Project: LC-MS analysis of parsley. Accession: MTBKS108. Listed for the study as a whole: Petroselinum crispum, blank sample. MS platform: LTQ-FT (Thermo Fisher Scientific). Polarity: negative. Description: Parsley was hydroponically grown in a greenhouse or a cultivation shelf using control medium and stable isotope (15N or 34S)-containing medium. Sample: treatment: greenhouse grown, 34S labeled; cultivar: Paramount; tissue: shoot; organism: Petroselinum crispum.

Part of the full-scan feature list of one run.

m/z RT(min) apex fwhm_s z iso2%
1159.4112 38.17 4.2e4 17 - -
355.1038 38.17 2.9e4 17 1 -
875.3555 38.17 2.7e4 17 1 21
401.1522 38.17 2.5e4 15 - -
839.2746 38.17 2.3e4 17 1 -
489.1256 38.17 2.1e4 21 - -
401.1391 38.17 2.0e4 21 - -
401.1341 38.17 2.0e4 21 - -
787.2669 38.17 1.8e4 19 1 30
581.6123 38.21 3.4e4 24 - -
526.2255 38.21 3.1e4 19 - -
650.0334 38.21 3.1e4 37 - -
613.9219 38.21 2.4e4 34 - -
690.6590 38.21 2.2e4 20 - -
480.4661 38.21 2.1e4 21 - -
839.3194 38.21 2.1e4 13 - -
552.5328 38.21 2.0e4 13 - -
481.2660 38.24 4.5e4 14 - -
883.4179 38.24 3.8e4 12 1 -
1499.4561 38.24 2.3e4 8 - -
401.1376 38.24 2.1e4 23 - -
579.2667 38.24 1.8e4 12 - -
1015.3886 38.24 1.7e4 12 - -
447.1410 38.24 1.7e4 21 1 -
758.2495 38.28 9.6e4 10 1 -
756.2548 38.28 6.3e4 12 - -
1215.3972 38.28 5.4e4 17 1 -
613.2358 38.28 4.4e4 16 1 -
1231.3743 38.28 3.6e4 10 1 -
985.3577 38.28 3.3e4 12 1 -
907.3098 38.28 2.2e4 14 1 -
613.9074 38.28 2.0e4 26 3 -
690.6461 38.28 1.9e4 10 - -
623.1619 38.28 1.8e4 10 - -
736.6862 38.28 1.8e4 24 - -
569.2457 38.28 1.6e4 14 - -
480.4549 38.28 1.6e4 19 - -
356.0979 38.31 5.5e4 13 1 -
1157.3590 38.31 4.3e4 15 1 -
765.2448 38.31 3.5e4 11 1 -
